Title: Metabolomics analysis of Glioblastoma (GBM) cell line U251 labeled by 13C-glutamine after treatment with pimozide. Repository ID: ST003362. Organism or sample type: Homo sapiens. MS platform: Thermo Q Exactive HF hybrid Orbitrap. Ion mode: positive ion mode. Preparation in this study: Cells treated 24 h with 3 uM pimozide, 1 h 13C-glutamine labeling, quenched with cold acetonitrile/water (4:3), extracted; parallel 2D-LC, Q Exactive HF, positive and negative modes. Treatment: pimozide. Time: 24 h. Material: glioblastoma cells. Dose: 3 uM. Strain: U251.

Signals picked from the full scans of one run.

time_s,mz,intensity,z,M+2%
247,175.086,5.9e5,-,-
249,405.207,2.1e5,-,-
249,146.117,2.7e5,-,-
249,226.045,4.6e5,-,-
250,121.039,4.6e5,-,-
250,345.151,4.4e5,-,-
250,139.050,4.8e5,-,-
251,171.062,2.3e5,-,-
251,91.054,7.1e5,-,-
251,185.165,5.7e5,-,-
251,147.044,1.1e6,1,-
252,95.049,5.5e5,-,-
252,186.034,2.3e5,-,-
252,119.049,1.2e6,-,-
252,166.058,6.3e5,-,-
252,380.227,3.7e5,-,-
252,121.064,2.1e5,-,-
252,376.232,1.9e5,-,-
253,184.086,3.5e5,-,-
253,244.190,3.1e5,-,-
253,392.227,4.3e5,-,-
253,220.037,3.6e5,-,-
253,226.180,1.9e5,-,-
253,354.133,1.4e6,1,-
253,204.063,6.5e5,-,-
253,137.079,5.9e5,-,-
253,454.264,5.9e5,1,-
253,466.264,5.4e5,1,-
253,450.269,2.8e5,1,-
253,357.151,2.6e5,1,-
253,468.279,2.4e5,1,-
253,394.242,2.3e5,-,-
253,438.268,3.6e5,-,-
253,280.263,2.6e5,-,-
253,512.306,2.4e5,-,-
253,524.306,2.1e5,-,-
253,406.242,1.9e5,-,-
253,494.295,1.8e5,1,-
253,510.290,1.8e5,-,-
253,373.124,1.8e5,-,-
254,436.253,2.0e5,-,-
254,430.388,1.8e5,-,-
255,402.356,1.8e5,1,-
255,174.022,5.1e5,-,-
256,248.148,2.4e5,-,-
257,210.089,1.2e6,1,-
257,260.185,3.8e5,-,-
257,116.143,2.6e5,-,-
258,258.279,6.4e5,1,-
258,128.107,6.0e5,-,-
258,462.235,9.4e5,1,8
258,230.247,1.2e6,1,-
258,302.304,4.1e5,1,-
258,133.099,2.2e5,-,-
258,410.237,2.0e5,-,-
258,272.258,3.4e5,-,-
258,173.984,2.4e5,-,-
259,260.221,1.5e6,1,-
259,307.122,4.0e5,-,-
259,74.060,2.9e5,-,-
259,146.154,1.8e5,-,-
259,155.129,2.7e5,-,-
259,246.242,3.7e5,-,-
259,332.188,1.8e5,-,-
260,221.148,1.3e6,1,-
260,253.191,2.0e5,-,-
260,232.136,4.9e5,1,-
261,260.167,2.1e5,-,-
261,170.117,3.1e5,-,-
262,260.185,2.0e5,-,-
262,272.185,7.0e5,1,-
264,618.173,1.4e6,1,12
264,361.125,3.0e5,-,-
264,312.600,1.9e5,-,-
265,283.121,1.9e5,-,-
265,218.121,2.8e5,-,-
265,290.141,2.1e5,-,-
265,308.586,1.8e5,-,-
267,623.190,5.1e5,-,-
267,307.584,5.1e5,-,-
267,239.175,3.3e5,-,-
267,312.099,9.1e5,-,-
267,310.590,3.4e5,-,-
267,614.159,2.8e5,-,-
267,232.136,3.1e5,-,-
267,453.170,2.4e5,-,-
267,613.156,1.1e6,-,-
268,150.058,1.9e5,-,-
268,74.096,4.5e5,-,-
268,324.081,2.8e5,-,-
268,192.068,1.2e6,1,-
268,144.065,4.8e5,-,-
268,214.050,4.0e5,-,-
269,311.145,1.9e5,-,-
269,640.154,2.3e5,-,-
269,143.117,1.1e6,-,-
269,308.086,2.7e5,-,-
269,360.032,3.1e5,-,-
269,103.806,2.5e5,-,-
269,104.409,1.9e5,-,-
270,366.039,3.0e5,-,-
270,60.081,4.9e5,-,-
270,147.030,1.1e6,-,-
270,345.061,2.6e5,-,-
270,148.023,9.7e5,-,-
270,615.155,1.8e5,-,-
271,100.021,1.1e6,-,-
271,304.065,4.6e5,-,-
271,74.060,2.7e5,-,-
271,60.081,4.4e5,-,-
271,106.114,2.2e5,-,-
271,271.078,2.5e5,-,-
272,810.592,1.9e5,-,-
273,345.129,2.0e5,-,-
273,88.112,1.1e6,-,-
273,74.060,3.3e5,-,-
273,243.206,2.3e5,-,-
273,84.081,4.1e5,-,-
273,269.136,1.8e5,-,-
274,808.579,2.9e5,-,-
274,435.161,2.4e5,-,-
274,385.183,2.1e5,-,-
275,180.014,1.9e5,-,-
275,210.110,1.9e5,-,-
275,132.065,4.3e5,-,-
275,114.055,3.1e5,-,-
275,324.201,2.6e5,1,-
275,154.047,2.0e5,-,-
276,786.595,1.4e6,1,18
276,784.580,5.0e5,1,-
276,782.562,3.3e5,1,-
276,410.238,2.6e5,-,-
276,334.185,2.4e5,-,-
276,366.211,1.8e5,-,-
276,756.547,3.9e5,1,-
276,135.003,2.8e5,-,-
276,290.159,2.6e5,-,-
277,196.058,2.7e5,-,-
277,746.559,1.8e5,1,-
277,730.534,7.4e5,1,-
277,156.065,3.2e5,-,-
277,754.530,2.2e5,1,-
277,174.076,1.8e5,-,-
278,735.566,2.4e5,1,-
278,203.048,2.1e5,-,-
279,706.534,6.2e5,1,14
279,488.270,3.9e5,1,-
279,704.518,3.8e5,-,-
279,100.075,3.6e5,-,-
279,168.063,7.9e5,-,-
279,128.070,4.8e5,-,-
279,146.081,4.7e5,-,-
280,124.087,6.5e5,1,-
280,174.054,2.0e5,-,-
280,329.156,4.2e5,-,-
280,493.229,3.0e5,-,-
280,509.198,2.5e5,1,-
280,246.152,4.5e5,1,-
280,111.044,2.7e5,-,-
280,283.115,2.2e5,-,-
280,505.229,2.1e5,1,-
280,500.270,2.7e5,-,-
280,74.096,4.1e5,-,-
280,101.071,2.7e5,-,-
281,287.089,2.1e5,-,-
281,271.115,3.5e5,-,-
281,341.156,2.0e5,-,-
281,285.130,2.2e5,-,-
281,359.167,1.8e5,-,-
281,220.081,2.3e5,-,-
283,625.302,2.2e5,-,-
283,125.071,8.0e5,1,-
283,567.262,5.9e5,1,-
283,305.097,3.0e5,-,-
283,583.235,2.5e5,1,-
283,562.306,1.3e6,1,7
283,574.306,8.5e5,-,-
283,278.159,3.7e5,-,-
283,579.261,3.2e5,1,-
283,650.437,2.3e5,1,-
283,396.222,1.8e5,-,-
284,699.337,3.4e5,1,-
284,113.060,3.3e5,-,-
284,426.233,3.1e5,-,-
284,620.347,2.8e5,1,-
284,90.055,2.1e5,-,-
284,101.059,3.3e5,-,-
284,137.096,2.2e5,-,-
284,491.251,2.1e5,-,-
284,220.064,2.0e5,-,-
284,264.144,2.0e5,-,-
284,484.274,1.8e5,-,-
284,694.383,6.0e5,1,-
284,641.297,5.1e5,1,-
284,169.086,5.0e5,-,-
284,706.383,4.1e5,1,-
284,164.037,3.1e5,-,-
284,632.348,2.8e5,-,-
284,653.294,2.6e5,1,-
284,109.065,2.3e5,-,-
